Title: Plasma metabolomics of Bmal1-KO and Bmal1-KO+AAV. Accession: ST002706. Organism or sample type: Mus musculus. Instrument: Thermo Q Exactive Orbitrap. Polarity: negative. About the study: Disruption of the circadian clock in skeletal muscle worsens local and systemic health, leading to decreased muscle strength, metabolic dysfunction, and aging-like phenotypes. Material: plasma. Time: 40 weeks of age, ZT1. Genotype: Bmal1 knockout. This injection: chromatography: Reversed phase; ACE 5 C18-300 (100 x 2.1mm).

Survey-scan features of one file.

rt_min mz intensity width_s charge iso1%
0.91 173.008 1.0e5 3 - -
0.91 184.986 6.9e5 2 - -
0.91 132.967 6.8e5 2 - -
0.91 488.920 3.1e5 2 - -
0.91 166.975 1.9e5 2 - -
0.91 530.903 1.5e5 2 - -
0.91 606.833 1.4e5 2 - -
0.91 532.901 1.3e5 2 - -
0.91 524.896 1.1e5 2 - -
0.91 130.998 1.0e5 1 - -
0.92 414.988 5.9e5 2 - -
0.92 450.964 4.5e5 2 1 14
0.92 466.938 3.9e5 2 1 17
0.92 472.946 2.8e5 2 - -
0.92 186.983 2.3e5 2 - -
0.92 490.917 2.1e5 2 - -
0.92 134.964 2.1e5 2 - -
0.92 715.064 1.7e5 2 - -
0.92 482.910 1.6e5 2 - -
0.92 394.183 1.5e5 3 - -
0.92 484.908 1.2e5 2 - -
0.92 430.961 3.4e5 2 - -
0.92 223.024 2.0e5 2 - -
0.92 731.037 1.7e5 2 - -
0.92 526.893 1.6e5 1 - -
0.92 546.877 1.5e5 2 - -
0.92 548.875 1.5e5 2 - -
0.92 753.022 1.4e5 1 - -
0.92 189.021 1.1e5 2 - -
0.92 371.023 6.4e5 2 1 13
0.92 373.002 4.5e5 2 - -
0.92 416.985 2.2e5 2 - -
0.92 424.952 2.1e5 2 - -
0.92 402.972 1.7e5 2 - -
0.92 215.361 1.5e5 2 - -
0.92 432.957 1.4e5 2 - -
0.92 426.951 1.2e5 2 - -
0.92 725.030 1.2e5 2 - -
0.93 187.047 6.4e5 2 - -
0.93 671.100 5.3e5 2 1 21
0.93 386.998 5.0e5 2 1 14
0.93 687.074 4.1e5 2 1 16
0.93 320.076 4.1e5 2 1 19
0.93 693.084 3.2e5 2 1 23
0.93 709.057 3.2e5 2 1 24
0.93 275.054 2.6e5 2 - -
0.93 349.041 1.6e5 2 - -
0.93 703.050 1.2e5 2 - -
0.93 575.145 1.2e5 2 - -
0.93 208.018 1.1e5 7 - -
0.93 425.043 2.2e5 3 - -
0.93 366.107 1.7e5 1 - -
0.93 158.014 1.6e5 2 - -
0.93 143.046 1.6e5 1 - -
0.93 264.054 1.5e5 2 - -
0.93 347.075 1.4e5 2 - -
0.93 233.077 8.3e5 3 1 10
0.93 298.093 7.4e5 2 1 17
0.93 665.093 6.5e5 3 1 26
0.93 367.104 6.1e5 1 1 17
0.93 611.060 2.4e5 1 - -
0.93 290.567 2.2e5 2 - -
0.93 681.065 1.7e5 2 - -
0.93 238.039 1.5e5 1 - -
0.93 410.926 1.4e5 1 - -
0.93 521.085 1.4e5 2 - -
0.93 985.173 1.2e5 1 - -
0.93 412.921 1.1e5 1 - -
0.93 247.058 1.1e5 2 - -
0.93 102.027 1.0e5 3 - -
0.93 337.095 1.0e5 2 - -
0.94 159.010 6.2e5 2 - -
0.94 310.982 5.5e5 2 - -
0.94 352.967 4.5e5 2 - -
0.94 595.085 2.9e5 2 - -
0.94 354.964 2.8e5 2 - -
0.94 368.939 2.8e5 2 - -
0.94 370.937 2.4e5 2 - -
0.94 475.071 2.4e5 1 - -
0.94 963.192 2.3e5 2 - -
0.94 629.144 1.7e5 1 - -
0.94 426.899 1.3e5 1 - -
0.94 460.060 1.3e5 3 - -
0.94 190.072 1.2e5 1 - -
0.94 263.058 4.4e5 2 - -
0.94 644.113 2.7e5 11 - -
0.94 152.986 2.5e5 4 - -
0.94 887.173 2.1e5 2 - -
0.94 979.163 2.0e5 1 - -
0.94 174.040 1.7e5 2 - -
0.94 127.088 1.4e5 1 - -
0.94 909.157 1.3e5 1 - -
0.94 925.129 1.2e5 1 - -
0.94 827.130 1.2e5 2 - -
0.94 140.968 1.1e5 2 - -
0.94 180.981 1.0e5 3 - -
0.94 255.020 1.0e5 1 - -
0.94 297.004 4.8e5 2 - -
0.94 438.078 2.6e5 3 - -
0.94 150.049 2.6e5 5 - -
0.94 114.056 2.5e5 9 - -
0.94 865.195 2.3e5 2 - -
0.94 433.017 1.6e5 3 - -
0.94 262.061 1.2e5 1 - -
0.94 589.076 6.9e5 3 1 20
0.94 171.077 6.2e5 3 - -
0.94 403.061 3.9e5 13 - -
0.94 245.077 2.6e5 5 - -
0.94 289.002 2.2e5 3 - -
0.94 377.084 1.9e5 2 - -
0.94 903.149 1.6e5 2 - -
0.94 881.167 1.4e5 2 - -
0.94 583.069 1.3e5 3 - -
0.94 159.041 1.3e5 1 - -
0.94 789.176 1.2e5 2 - -
0.94 288.055 1.2e5 2 - -
0.94 158.046 1.1e5 8 - -
0.95 331.037 3.3e5 13 - -
0.95 513.059 2.9e5 2 - -
0.95 173.093 2.1e5 3 - -
0.95 189.051 1.9e5 2 - -
0.95 449.152 1.8e5 2 - -
0.95 167.046 1.7e5 2 - -
0.95 83.013 1.3e5 2 - -
0.95 124.991 7.9e5 5 - -
0.95 545.112 5.1e5 4 1 24
0.95 111.020 3.1e5 4 - -
0.95 143.082 1.8e5 2 - -
0.95 811.158 1.5e5 2 - -
0.95 160.061 5.2e5 3 - -
0.95 258.074 5.2e5 3 - -
0.95 275.021 4.0e5 3 - -
0.95 188.020 3.6e5 3 - -
0.95 146.009 3.3e5 3 - -
0.95 335.015 2.4e5 2 - -
0.95 277.037 2.1e5 2 - -
0.95 274.028 1.4e5 2 - -
0.96 469.096 8.8e5 2 - -
0.96 226.082 8.4e5 2 - -
0.96 287.053 8.4e5 3 - -
0.96 166.039 8.2e5 2 - -
0.96 491.078 6.2e5 2 - -
0.96 395.128 5.8e5 3 - -
0.96 758.204 4.6e5 3 - -
0.96 497.085 3.9e5 2 - -
0.96 327.043 2.8e5 2 - -
0.96 197.056 2.5e5 1 - -
0.96 426.079 1.9e5 3 - -
0.96 229.083 1.7e5 3 - -
0.96 133.081 1.6e5 1 - -
0.96 417.082 1.6e5 1 - -
0.96 133.992 8.8e5 3 - -
0.96 368.119 4.2e5 2 - -
0.96 231.009 2.7e5 5 - -
0.96 86.024 2.6e5 2 - -
0.96 660.209 2.0e5 2 - -
0.96 714.241 1.7e5 2 - -
0.96 251.042 1.7e5 1 - -
0.96 200.953 7.3e5 4 - -
0.96 346.137 4.1e5 2 - -
0.96 780.188 3.0e5 3 - -
0.96 259.057 2.8e5 4 - -
0.96 185.057 2.4e5 4 - -
0.96 187.071 2.4e5 2 - -
0.96 155.046 1.8e5 2 - -
0.97 289.068 5.4e5 6 - -
0.97 168.035 3.4e5 2 - -
0.97 157.098 2.4e5 8 - -
0.97 221.029 2.4e5 5 - -
0.97 177.004 2.0e5 3 - -
0.97 470.099 1.9e5 1 - -
0.97 201.088 9.2e5 7 - -
0.97 444.135 8.3e5 3 - -
0.97 274.105 3.2e5 3 - -
0.97 110.958 3.1e5 3 - -
0.97 658.065 3.0e5 3 - -
0.97 682.189 2.8e5 2 - -
0.97 651.097 2.2e5 1 - -
0.97 553.096 2.0e5 2 - -
0.97 736.225 6.8e5 3 - -
0.97 190.017 5.2e5 3 - -
0.98 341.998 6.8e5 3 - -
0.98 629.108 4.6e5 3 - -
0.98 112.040 4.2e5 3 - -
0.98 416.098 2.1e5 6 - -
0.98 72.897 1.1e5 7 - -
0.98 229.011 6.2e5 5 - -
0.98 759.210 1.5e5 3 - -
0.98 607.128 4.2e5 2 - -
0.98 194.997 3.5e5 3 - -
0.98 390.051 2.6e5 8 - -
0.98 346.001 2.4e5 3 - -
0.98 737.226 2.3e5 3 - -
0.99 636.084 2.8e5 3 1 46
0.99 190.036 2.8e5 4 - -
0.99 219.015 1.3e5 2 - -
0.99 246.061 1.3e5 4 - -
0.99 225.007 1.2e5 3 - -
0.99 86.024 2.3e5 5 - -
0.99 233.029 1.8e5 1 - -
0.99 243.028 1.1e5 2 - -
0.99 167.997 2.2e5 2 - -
0.99 162.839 2.1e5 2 - -
0.99 337.051 1.8e5 8 - -
0.99 103.003 3.8e5 3 - -
0.99 88.012 2.8e5 1 - -
0.99 243.017 2.5e5 2 - -
1.00 115.040 1.8e5 2 - -
1.00 159.030 1.5e5 1 - -
1.00 267.072 2.6e5 10 - -
1.00 211.002 2.2e5 5 - -
1.00 595.085 1.8e5 1 - -
1.00 628.140 6.9e5 11 - -
1.00 254.981 4.2e5 5 - -
1.00 433.014 1.6e5 2 - -
1.00 667.069 1.3e5 2 - -
1.00 188.104 1.3e5 3 - -
1.00 185.004 1.1e5 3 - -
1.01 354.992 6.9e5 4 1 29
1.01 207.051 3.6e5 4 - -
1.01 183.006 3.3e5 2 - -
1.01 963.191 2.3e5 7 - -
1.01 290.559 2.0e5 2 - -
1.01 942.213 1.8e5 7 - -
1.01 659.082 1.8e5 10 - -
1.01 376.171 1.6e5 1 - -
1.01 210.007 1.5e5 2 - -
1.01 269.053 1.1e5 2 - -
1.01 210.991 7.8e5 5 - -
1.01 306.088 1.2e5 2 - -
1.02 101.024 7.4e5 4 - -
1.02 94.925 7.2e5 3 - -
1.02 307.082 5.2e5 4 - -
1.02 99.008 3.8e5 4 - -
1.02 173.009 3.0e5 3 - -
1.02 142.998 2.5e5 4 - -
1.02 450.111 1.3e5 1 - -
1.02 425.044 1.3e5 2 - -
1.02 197.012 1.2e5 2 - -
1.02 417.082 1.2e5 1 - -
1.02 247.063 6.2e5 2 - -
1.02 136.991 4.3e5 3 - -
1.02 162.040 1.7e5 2 - -
1.02 208.986 1.3e5 2 - -
1.02 645.086 2.9e5 3 - -
1.02 647.085 1.5e5 3 - -
1.02 295.091 1.0e5 2 - -
1.03 744.280 6.6e5 2 1 39
1.03 474.169 5.6e5 3 1 19
1.03 766.260 5.3e5 3 1 36
1.03 98.955 2.5e5 3 - -
1.03 299.098 2.1e5 3 - -
1.03 79.956 1.7e5 1 - -
1.03 246.067 1.4e5 2 - -
1.03 936.205 1.4e5 4 - -
1.03 85.029 1.2e5 2 - -
1.03 89.013 1.0e5 4 - -
1.03 146.082 6.4e5 3 - -
1.03 206.103 2.8e5 3 - -
1.03 788.243 2.8e5 3 - -
1.03 233.047 2.0e5 3 - -
1.03 285.082 1.2e5 4 - -
1.03 897.248 5.1e5 6 1 41
1.03 178.990 1.7e5 5 - -
1.03 496.153 1.2e5 1 - -
1.04 335.071 2.7e5 2 - -
1.04 79.956 2.1e5 2 - -
1.04 354.001 1.5e5 2 - -
1.04 913.220 1.3e5 2 - -
1.04 111.008 1.2e5 2 - -
1.04 502.074 1.2e5 2 - -
1.04 176.993 4.8e5 6 - -
1.04 391.045 1.4e5 2 - -
1.04 155.046 8.5e5 3 - -
1.04 623.131 2.8e5 6 - -
1.04 140.996 2.3e5 6 - -
1.04 223.976 1.5e5 3 - -
1.05 480.091 4.4e5 3 - -
1.05 88.012 4.1e5 6 - -
1.05 100.946 3.9e5 2 - -
1.05 957.182 2.7e5 7 - -
1.05 223.038 1.1e5 2 - -
1.05 98.949 9.1e5 2 - -
1.05 941.209 5.3e5 8 - -
1.05 920.230 4.5e5 6 1 29
1.05 935.199 3.8e5 7 - -
1.05 169.904 4.8e5 4 - -
1.05 161.975 1.4e5 3 - -
1.05 666.097 1.2e5 4 - -
1.05 608.162 1.0e5 4 - -
1.06 144.967 8.3e5 6 - -
1.06 163.061 4.8e5 3 - -
1.06 189.003 1.5e5 4 - -
1.06 629.142 1.5e5 5 - -
1.06 681.064 1.2e5 4 - -
1.06 159.978 4.1e5 3 - -
1.06 388.996 1.1e5 5 - -
1.07 488.119 2.6e5 3 - -
1.07 282.083 1.4e5 3 - -
1.07 86.024 1.2e5 3 - -
1.07 958.181 1.1e5 4 - -
1.07 154.996 3.1e5 7 - -
1.07 371.022 3.0e5 8 - -
1.07 146.964 3.0e5 5 - -
1.07 671.100 2.9e5 6 - -
1.07 348.001 2.6e5 6 - -
1.07 115.934 2.2e5 4 - -
1.07 272.088 1.5e5 3 - -
1.07 160.941 1.1e5 2 - -
1.08 105.960 7.2e5 3 - -
1.08 386.998 2.5e5 8 - -
1.08 225.007 1.9e5 3 - -
1.08 979.162 1.4e5 7 - -
1.08 269.076 1.1e5 3 - -
1.08 450.963 1.1e5 4 - -
1.08 411.031 4.8e5 12 - -
1.08 373.002 2.3e5 6 - -
1.08 290.560 1.5e5 3 - -
1.08 645.111 1.0e5 3 - -
1.08 709.056 1.2e5 3 - -
1.09 217.045 6.0e5 3 1 6
1.09 357.029 4.8e5 8 - -
1.09 687.074 2.4e5 5 - -
1.09 693.084 1.2e5 4 - -
1.09 393.005 6.3e5 8 1 15
1.09 159.041 3.8e5 3 - -
1.09 112.937 3.7e5 14 - -
1.09 408.979 3.6e5 6 - -
1.09 233.030 1.9e5 3 - -
1.09 414.989 1.5e5 5 - -
1.09 183.848 1.3e5 3 - -
1.09 155.035 1.2e5 2 - -
1.09 174.040 3.8e5 3 - -
1.09 164.986 2.6e5 2 - -
1.09 256.991 1.8e5 3 - -
1.09 158.020 1.4e5 2 - -
1.09 205.034 1.4e5 2 - -
1.09 115.015 1.3e5 2 - -
1.09 220.814 1.2e5 3 - -
1.10 201.026 2.4e5 2 - -
1.10 182.997 2.2e5 2 - -
1.10 259.092 1.7e5 2 - -
1.10 433.015 1.7e5 7 - -
1.10 410.978 1.5e5 5 - -
1.10 233.936 1.3e5 3 - -
1.10 201.135 1.2e5 2 - -
1.10 134.894 1.1e5 3 - -
1.10 330.093 1.0e5 4 - -
1.10 170.943 2.6e5 3 - -
1.10 96.922 1.7e5 11 - -
1.10 279.035 1.6e5 3 - -
1.10 295.007 1.1e5 8 - -
1.10 114.020 2.3e5 3 - -
1.10 197.022 2.1e5 2 - -
1.10 162.839 2.0e5 6 - -
1.10 395.004 1.9e5 5 - -
1.11 144.030 7.8e5 6 1 6
1.11 118.931 1.6e5 11 - -
1.11 337.024 1.6e5 2 - -
1.11 245.041 1.1e5 6 - -
1.11 320.065 1.1e5 2 - -
1.11 218.817 1.0e5 5 - -
1.11 150.023 1.3e5 3 - -
1.12 321.064 2.8e5 2 - -
1.12 308.991 1.3e5 4 - -
1.13 275.021 4.4e5 3 1 11
1.13 229.048 3.3e5 3 - -
1.13 491.049 2.5e5 3 1 21
1.13 214.952 2.1e5 3 - -
1.13 270.913 1.5e5 4 - -
1.13 469.068 7.2e5 3 1 16
1.13 239.077 3.6e5 3 1 13
1.13 507.023 1.5e5 3 - -
1.13 274.026 1.2e5 3 - -
1.13 271.093 1.2e5 4 - -
1.13 490.070 1.0e5 4 - -
1.13 71.013 8.7e5 5 1 3
1.13 485.042 3.0e5 3 1 17
1.13 72.992 1.7e5 3 - -
1.14 212.954 6.2e5 3 - -
1.14 304.991 1.8e5 2 - -
1.14 206.946 1.5e5 3 - -
1.14 244.991 1.3e5 3 - -
1.14 332.001 1.1e5 3 - -
1.14 316.028 7.8e5 3 1 14
1.14 474.097 5.0e5 4 1 22
1.14 496.079 3.5e5 3 1 21
1.14 195.811 2.8e5 3 - -
1.14 463.061 1.7e5 3 1 11
1.14 252.962 1.7e5 3 - -
1.14 512.052 1.6e5 3 - -
1.14 518.061 1.4e5 4 - -
1.14 187.109 1.4e5 3 - -
1.14 534.034 9.9e4 3 - -
1.15 197.808 3.3e5 4 - -
1.15 338.010 2.4e5 3 1 8
1.15 310.999 2.2e5 2 - -
1.15 228.928 1.9e5 3 - -
1.15 386.033 5.6e5 5 1 17
1.15 116.007 4.7e5 5 - -
